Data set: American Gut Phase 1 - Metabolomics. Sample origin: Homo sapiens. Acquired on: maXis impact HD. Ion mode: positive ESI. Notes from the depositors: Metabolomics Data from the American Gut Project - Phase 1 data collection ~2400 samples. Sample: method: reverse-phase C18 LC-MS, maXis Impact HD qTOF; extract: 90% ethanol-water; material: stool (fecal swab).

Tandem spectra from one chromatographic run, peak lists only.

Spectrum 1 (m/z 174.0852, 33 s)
strong (>30%): 129.0957 174.0822
medium (5-30%): 127.9674 129.0593 130.0379 149.9427 167.9700

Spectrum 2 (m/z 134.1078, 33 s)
strong (>30%): 86.0980 87.1009
medium (5-30%): 132.1034 134.1084

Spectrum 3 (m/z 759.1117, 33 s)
strong (>30%): 121.0623 622.0275
medium (5-30%): 138.0930 139.0875 247.9616 288.9969 320.9408 332.9720 415.9699 444.0042 450.5487 455.9883 540.0052 542.0311 550.9739 565.0072 621.9761 623.0181 624.0326 639.6875
weak (<5%): 293.9282 331.9547 408.7487 602.0135 624.1598

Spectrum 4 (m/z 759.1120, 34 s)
strong (>30%): 121.0657 138.0927 622.0276
medium (5-30%): 122.0685 123.9960 139.0831 143.0680 455.9918 477.9799 559.0189 603.0396 623.0262 624.0353 666.5902 739.9564
weak (<5%): 140.0603 154.0801 160.9613 226.9245 227.9246 287.0522 288.9314 334.0659 350.0688 365.0063 371.9664 394.1267 400.9662 412.0144 448.0817 475.5398 492.9558 540.0015 602.0350 635.1225 721.9414

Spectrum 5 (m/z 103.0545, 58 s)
strong (>30%): 103.0544
medium (5-30%): 95.0512

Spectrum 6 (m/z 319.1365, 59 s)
strong (>30%): 319.1358
medium (5-30%): 111.9764 166.0816 201.0799 230.8820 264.9477 273.1119 275.0624 302.2282 309.0644 317.0759
weak (<5%): 158.1532

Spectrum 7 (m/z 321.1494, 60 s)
strong (>30%): 319.1347 321.1511
medium (5-30%): 111.0830 151.0952 158.8820 171.1292 199.0740 217.9902 219.0855 231.1109 252.9139 254.0235 263.8990 302.0660 319.2278
weak (<5%): 207.9187 292.9317

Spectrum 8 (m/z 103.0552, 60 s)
strong (>30%): 103.0553
medium (5-30%): 95.0484

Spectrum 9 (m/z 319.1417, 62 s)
strong (>30%): 116.0718 120.0832 135.0069 202.1352 218.1120 301.1247 309.0138 315.3493 316.9548 317.1430

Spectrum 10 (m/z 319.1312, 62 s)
strong (>30%): 319.1356
medium (5-30%): 121.0871 178.0748 187.1309 276.1968 277.9075 300.9333
weak (<5%): 80.9497 229.1030 258.9508 265.8902 296.8982 317.2152

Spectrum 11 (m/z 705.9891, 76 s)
strong (>30%): 644.0077 705.9788
medium (5-30%): 84.9581 86.9122 235.8986 292.9298 305.9466 395.9089 533.9290 594.9046 602.0082 645.0209 683.1341
weak (<5%): 233.0028 269.9347 290.9277 332.0261 425.1449 477.9965 503.0967 643.0277 658.9994

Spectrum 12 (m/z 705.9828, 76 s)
strong (>30%): 644.0121 705.9786
medium (5-30%): 83.0229 83.0639 86.9102 205.0342 232.9483 267.9370 285.1072 320.9574 325.9095 353.9644 393.9709 431.0348 432.2198 437.2254 484.8085 535.6002 546.0278 563.0012 582.0184 591.9922 593.9904 602.0164 603.0098 617.9407 622.0233 635.2634 643.8650 644.5858 645.0129 645.9662 649.7943 669.9612 684.0146 685.9852

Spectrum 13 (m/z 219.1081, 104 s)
strong (>30%): 162.0063 184.0816 217.1038
medium (5-30%): 129.1008 182.0837 202.1052 213.8745

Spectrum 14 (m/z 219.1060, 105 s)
strong (>30%): 217.1003
medium (5-30%): 124.9868 131.0038 160.0549 182.9717 211.0219

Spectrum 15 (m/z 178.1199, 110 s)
strong (>30%): 178.1231
medium (5-30%): 119.0508 121.0309 149.0094 152.9685
weak (<5%): 91.0568 130.9760

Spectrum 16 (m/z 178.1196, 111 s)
strong (>30%): 178.1227
medium (5-30%): 119.0479 142.9840 154.9521 168.9886 175.0596
weak (<5%): 119.0855

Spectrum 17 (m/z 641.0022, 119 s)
strong (>30%): 179.0003 207.9784 220.8909 279.9126 286.9999 310.0494 344.9498 421.0230 452.1132 453.4739 456.0019 458.9657 470.1203 491.0548 501.9959 518.0062 561.9807 602.0145 619.9529 627.2922 641.0115
medium (5-30%): 299.0869 329.2534 397.0039 457.9943 485.2631 499.9860 543.1435 546.9180 614.9636 616.4103

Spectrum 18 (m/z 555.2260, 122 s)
strong (>30%): 555.2249
medium (5-30%): 135.1099 146.0635 187.0224 215.0441 218.9481 231.1065 248.0806 267.1227 274.1641 297.0710 297.9642 301.0877 325.0679 370.0533 404.9351 443.9816 448.9666 457.2358 489.2449 502.5479 511.1724 517.9443 535.0549 553.2318 553.5308
weak (<5%): 209.1166 233.0150 418.9831

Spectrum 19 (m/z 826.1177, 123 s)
strong (>30%): 188.0708 205.0985 622.0303
medium (5-30%): 113.0393 146.0600 189.0743 206.1029 245.9325 393.9721 455.9875 459.4913 494.5476 517.6964 555.2359 559.0118 621.9371 622.1840 623.0306 624.0312
weak (<5%): 203.0639 203.0850 309.9485 416.9602 425.0693 472.6717 477.5604 539.9987 562.9979 605.0279 605.0782

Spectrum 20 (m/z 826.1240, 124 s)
strong (>30%): 188.0709 622.0303
medium (5-30%): 144.0845 205.0970 206.0970 540.0075 558.0182 623.0355
weak (<5%): 178.9504 229.1149

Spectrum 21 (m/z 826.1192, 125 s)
strong (>30%): 188.0693 622.0298
medium (5-30%): 189.0716 205.0974 412.9272 540.0070 623.0148
weak (<5%): 146.0623 223.1172 329.9043 331.9422 358.9647 384.0303 475.9888 522.9240

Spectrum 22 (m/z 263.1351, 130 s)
strong (>30%): 261.1299
medium (5-30%): 263.1339

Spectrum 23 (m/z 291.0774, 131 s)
strong (>30%): 289.0874 291.0818
medium (5-30%): 120.0828 153.0174 153.9658 193.0176 202.1232 221.0677 225.1069 231.0807 271.1138 289.1823
weak (<5%): 81.0713 205.0060 238.1161 240.0544 247.0616 250.1258 256.0619 256.9377 265.0853 272.1108

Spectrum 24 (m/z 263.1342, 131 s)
strong (>30%): 261.1290 263.1349

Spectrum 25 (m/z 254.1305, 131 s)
strong (>30%): 89.0607 103.0388 133.0847 239.1474
medium (5-30%): 87.0454 103.0739 121.0844 147.0632 151.0971 207.1232 208.1235
weak (<5%): 131.0704

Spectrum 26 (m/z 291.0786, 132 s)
strong (>30%): 289.0881 291.0795
medium (5-30%): 90.9724 107.0481 131.0818 158.0598 161.0811 169.0281 177.0413 195.0563 207.0536 221.0736 225.0705 231.0788 287.9642 288.8647 289.0369
weak (<5%): 191.0769 199.1438 224.1180 247.0836 265.1009 266.9147

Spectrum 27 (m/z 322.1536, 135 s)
strong (>30%): 303.1418
medium (5-30%): 86.0653 143.0197 164.0712 166.0429 223.0701 235.9799 280.1733 304.1449 305.1589 322.1510
weak (<5%): 101.0072 183.0867 190.0475 201.9834

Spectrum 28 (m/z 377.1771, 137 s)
strong (>30%): 377.1819
medium (5-30%): 107.0539 113.9390 135.1184 138.0579 144.1107 188.9753 199.0864 200.0709 202.0668 208.1336 220.0969 227.2046 228.1781 234.1322 252.0899 259.1228 261.1143 266.9834 268.1254 329.1742 353.1828 360.1934 360.2325 372.9481 375.2239
weak (<5%): 232.9882 265.9351 278.0304 349.0682

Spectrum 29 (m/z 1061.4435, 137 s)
strong (>30%): 143.0704 221.1019
medium (5-30%): 81.0384 97.0277 144.0751 146.0621 167.0756 179.0909 183.0828 190.9933 203.0909 204.0813 222.1055 233.0570 279.1460 288.2028 381.9721 383.1543 416.1954 441.1957 442.1819 493.3979 499.2499 569.9481 570.5281 578.8522 589.0890 595.1471 648.2405 704.7177 717.1877 739.7614 754.0912 849.8134 886.3190 913.1753

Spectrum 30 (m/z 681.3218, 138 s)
strong (>30%): 143.0699 279.1437
medium (5-30%): 97.0261 97.0619 101.0573 119.0697 127.0398 144.0779 146.0550 147.0613 161.0807 165.0712 167.0692 179.0889 183.0855 185.0829 185.9740 186.0824 203.0857 205.0407 221.0987 241.9085 261.1331 321.1034 326.0463 328.2019 347.1174 399.0898 416.9730 468.7945 474.7723 622.0256 666.1154
weak (<5%): 243.1126 280.1446 360.0995

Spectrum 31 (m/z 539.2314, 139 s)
strong (>30%): 539.2292
medium (5-30%): 421.1692 422.1839
weak (<5%): 95.0851 139.0753 144.0747 157.0121 167.0140 193.0392 196.0948 229.0372 250.1046 261.0938 277.0418 279.0685 279.1380 280.0965 294.1279 295.0423 297.1120 301.0182 335.1095 369.1037 372.7595 377.1752 402.9023 405.0674 417.2195 441.1553 477.9443 486.9421 490.1078 521.2120 534.1821 537.1527 537.6461

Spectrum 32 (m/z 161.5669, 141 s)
strong (>30%): 126.0417 137.0147 139.0511
medium (5-30%): 82.0187 113.0357 120.0827 145.0197 148.0622

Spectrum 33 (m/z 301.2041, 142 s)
strong (>30%): 283.1740
medium (5-30%): 89.0606 133.0856 177.1122 284.1776

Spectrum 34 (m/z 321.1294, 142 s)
strong (>30%): 319.1357
medium (5-30%): 261.1303 321.1313

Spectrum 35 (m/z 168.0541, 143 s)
strong (>30%): 168.0544
medium (5-30%): 84.9623 104.0293 125.9865 126.0437 130.0469 135.0436 139.0506 147.0362 148.0569 155.0460
weak (<5%): 86.9572 130.0098 133.0348 139.9882 140.9510 145.9964 146.0220 146.0395 151.0920 162.0011 163.0363

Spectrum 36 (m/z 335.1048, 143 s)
strong (>30%): 333.1149 335.1035
medium (5-30%): 119.0733 177.0412 195.0562 207.0494 221.0702 251.0841 263.0607 275.1096 276.1096 277.0988 318.3469
weak (<5%): 192.0051 241.7906

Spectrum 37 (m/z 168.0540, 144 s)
strong (>30%): 168.0522
medium (5-30%): 126.0457 139.0523 147.0470
weak (<5%): 84.9595 87.0463 133.0378 135.0490 144.9848 148.0540 155.0462 159.0476

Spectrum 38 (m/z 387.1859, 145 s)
strong (>30%): 387.1863
medium (5-30%): 133.0979 205.0513 259.1271 297.1544
weak (<5%): 127.0346 146.0647 147.1200 151.0351 162.0643 166.0859 182.9031 190.9625 206.0904 206.1146 211.1189 212.1023 215.0944 219.0908 223.0455 239.1283 258.0989 279.1389 285.1278 287.0447 298.1548 299.9469 305.1678 329.1191 335.6795 347.1723 352.1654 356.1530 367.2063 369.0770 378.6980

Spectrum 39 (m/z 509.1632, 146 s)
strong (>30%): 509.1635
medium (5-30%): 137.0992 172.0858 239.0828 257.1220 287.1351 294.0771 323.8535 327.1371 349.1812 359.1244 380.9758 443.1235 461.1757 507.1761
weak (<5%): 140.0698 161.0975 180.9416 189.1427 190.9967 234.0564 240.0880 242.2034 261.0685 277.1387 285.1070 366.9890 371.2221 390.0873 438.2717 455.0747 459.2734 485.0782 489.2091 507.1193 507.2762

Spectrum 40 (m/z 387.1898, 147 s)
strong (>30%): 387.1883
medium (5-30%): 259.1225 297.1535
weak (<5%): 85.0315 97.0280 110.0329 110.0717 116.0739 126.9671 152.0798 162.0623 174.0987 179.0870 189.0270 206.1165 233.0987 235.0994 239.0762 243.1269 245.0754 255.1236 261.1255 268.0385 283.0937 289.0025 301.0204 303.0655 310.0549 311.0273 315.1582 324.9173 325.2415 341.1407 351.1545 369.1675 377.0044
